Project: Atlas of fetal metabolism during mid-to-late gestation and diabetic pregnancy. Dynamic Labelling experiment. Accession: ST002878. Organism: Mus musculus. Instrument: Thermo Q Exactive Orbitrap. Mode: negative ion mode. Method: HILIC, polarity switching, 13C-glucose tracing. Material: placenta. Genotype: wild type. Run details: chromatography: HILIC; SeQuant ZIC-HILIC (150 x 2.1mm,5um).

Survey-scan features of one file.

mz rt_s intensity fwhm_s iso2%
171.999 830 7.3e3 40 -
237.931 833 3.9e4 108 -
184.966 833 3.2e4 439 -
381.201 833 1.8e4 338 -
199.005 833 1.6e4 616 -
222.925 833 1.4e4 26 -
234.932 833 1.3e4 680 -
327.984 833 1.3e4 305 -
272.921 833 1.2e4 40 -
348.881 833 1.0e4 23 -
184.936 833 8.6e3 53 -
140.985 833 8.0e3 47 -
206.910 833 7.5e3 30 -
299.258 833 7.1e3 36 -
206.948 836 1.1e5 390 -
144.974 836 5.2e4 50 -
220.935 836 4.2e4 546 -
156.954 836 2.8e4 230 -
209.089 836 2.7e4 50 -
416.840 836 2.2e4 94 -
258.902 836 1.6e4 94 -
370.870 836 1.5e4 134 -
282.910 836 1.4e4 134 -
219.938 836 1.3e4 467 -
226.107 836 1.0e4 137 -
506.829 836 1.0e4 43 -
192.101 836 8.3e3 50 -
235.132 836 8.0e3 57 -
260.879 836 7.3e3 33 -
210.079 840 1.9e4 40 -
236.920 840 1.1e4 148 -
426.857 840 1.1e4 187 -
436.842 840 1.0e4 26 -
139.936 840 9.9e3 37 -
280.881 840 8.9e3 70 -
221.081 840 8.9e3 104 -
236.123 840 8.8e3 33 -
281.149 840 8.2e3 144 -
184.060 840 8.0e3 33 -
296.906 840 8.0e3 16 -
200.172 840 7.5e3 30 -
274.924 840 7.3e3 43 -
456.832 840 7.0e3 27 -
294.902 843 1.2e5 247 -
400.866 843 6.1e4 111 -
350.868 843 3.8e4 151 -
240.888 843 1.1e4 148 -
361.002 843 1.1e4 134 -
253.085 843 9.9e3 181 -
260.891 843 7.5e3 40 -
178.053 843 7.4e3 33 -
334.895 846 1.2e5 204 -
198.953 846 4.2e4 745 -
417.973 846 3.5e4 224 -
347.986 846 1.2e4 128 -
359.890 846 9.5e3 101 -
176.928 846 8.5e3 98 -
129.999 846 7.9e3 68 -
298.912 850 3.1e4 638 -
194.938 850 3.0e4 485 -
339.198 850 2.6e4 822 -
343.895 850 1.7e4 115 -
279.905 850 7.7e3 30 -
149.059 850 7.4e3 67 -
277.923 853 4.5e4 247 -
304.900 853 2.1e4 158 -
589.909 853 9.9e3 84 -
310.876 857 5.9e4 227 -
312.913 857 5.2e4 240 -
268.923 857 4.9e4 270 -
433.947 857 1.1e4 138 -
297.916 857 7.9e3 85 -
386.845 857 7.3e3 27 -
483.945 860 2.0e4 201 -
96.987 860 1.6e4 516 -
238.928 860 1.2e4 161 -
523.937 860 1.1e4 187 -
260.128 860 1.0e4 164 -
207.138 860 9.3e3 27 -
244.165 863 4.2e4 24 -
201.087 863 1.7e4 20 -
286.924 863 8.0e3 24 -
292.191 863 6.6e3 27 -
120.019 863 6.6e3 14 -
214.118 867 1.0e4 13 -
128.070 867 8.9e3 53 -
209.100 870 1.2e5 24 -
170.092 870 3.8e4 24 -
315.065 870 3.5e4 24 -
355.057 870 2.1e4 24 -
421.029 870 1.6e4 20 -
293.083 870 9.6e3 13 -
368.882 870 7.4e3 37 -
192.074 873 4.6e4 24 -
249.093 873 3.9e4 24 -
188.116 873 1.1e4 17 -
276.931 877 1.8e4 358 -
393.955 877 1.4e4 286 -
420.853 877 1.3e4 224 -
326.850 877 9.9e3 74 -
210.930 880 9.7e3 48 -
183.066 880 8.4e3 37 -
417.178 883 7.4e3 34 -
246.056 887 1.2e4 58 -
220.917 887 1.1e4 131 -
180.925 887 8.1e3 48 -
448.836 887 8.0e3 85 -
286.889 890 1.2e4 47 -
246.897 890 1.1e4 48 -
185.963 890 9.5e3 101 -
281.107 890 8.5e3 24 -
262.918 890 7.6e3 88 -
146.964 894 1.3e4 55 -
286.911 894 1.0e4 58 -
264.159 894 7.7e3 51 -
330.858 894 7.7e3 51 -
240.948 894 7.6e3 44 -
293.897 897 1.1e4 104 -
136.890 897 8.6e3 17 -
134.893 900 2.3e4 65 -
215.092 900 8.3e3 78 -
208.933 904 2.3e4 68 -
542.789 904 1.4e4 243 -
290.887 904 1.1e4 81 -
132.029 904 7.4e3 31 -
460.843 907 1.4e4 341 -
212.092 907 8.4e3 28 -
154.049 907 7.5e3 55 -
169.122 911 9.0e3 168 -
178.053 911 8.5e3 117 -
105.054 911 8.4e3 97 -
155.081 911 7.6e3 68 -
236.869 914 1.1e4 114 -
244.874 914 7.4e3 14 -
280.902 918 3.3e4 495 -
238.869 918 2.2e4 235 -
234.871 918 1.6e4 233 -
380.861 918 1.2e4 174 -
159.892 918 9.2e3 110 -
338.862 918 9.0e3 20 -
242.872 921 1.1e4 144 -
156.893 921 9.0e3 91 -
165.077 921 8.1e3 41 -
162.892 924 1.7e4 127 -
94.983 924 1.5e4 34 -
274.880 924 1.4e4 272 -
124.990 924 8.8e3 20 -
432.897 924 6.8e3 24 -
291.199 928 1.3e4 576 -
319.898 928 1.2e4 194 -
125.096 928 9.6e3 282 -
478.806 928 8.6e3 118 -
116.923 928 8.2e3 40 -
194.914 928 7.8e3 61 -
259.920 928 7.5e3 17 -
240.869 931 2.5e4 248 -
358.879 931 1.1e4 174 -
582.781 931 7.5e3 17 -
166.060 934 3.0e4 351 -
350.859 934 1.6e4 181 -
118.931 934 1.0e4 180 -
351.858 934 6.9e3 37 -
191.092 938 7.4e3 20 -
272.882 941 1.4e5 269 -
239.870 941 1.1e4 77 -
139.936 941 8.4e3 57 -
386.180 941 7.9e3 33 -
281.149 941 7.2e3 26 -
196.909 944 1.4e4 226 -
160.891 944 1.2e4 120 -
386.846 944 1.0e4 109 -
355.096 944 1.0e4 246 -
228.088 944 9.5e3 64 -
279.905 948 1.0e4 124 -
332.907 948 7.9e3 27 -
166.045 951 1.7e4 79 -
184.936 951 1.3e4 405 -
215.055 954 8.6e3 50 -
378.856 954 7.8e3 20 -
312.171 957 2.0e4 796 -
442.830 957 1.3e4 269 -
197.956 957 1.1e4 539 -
183.101 957 9.8e3 108 -
260.128 957 7.9e3 30 -
392.833 961 2.0e4 477 -
536.782 961 1.0e4 56 -
221.081 961 7.7e3 60 -
125.059 968 1.0e4 141 -
233.935 968 7.4e3 26 -
132.029 968 7.2e3 36 -
90.026 968 6.9e3 30 -
94.982 971 1.6e4 73 -
343.869 971 1.1e4 174 -
430.818 971 1.1e4 110 -
525.971 971 9.8e3 56 -
338.863 971 9.3e3 27 -
97.028 971 7.1e3 27 -
436.825 974 4.7e4 507 -
520.807 974 1.7e4 514 -
476.817 977 2.6e4 387 -
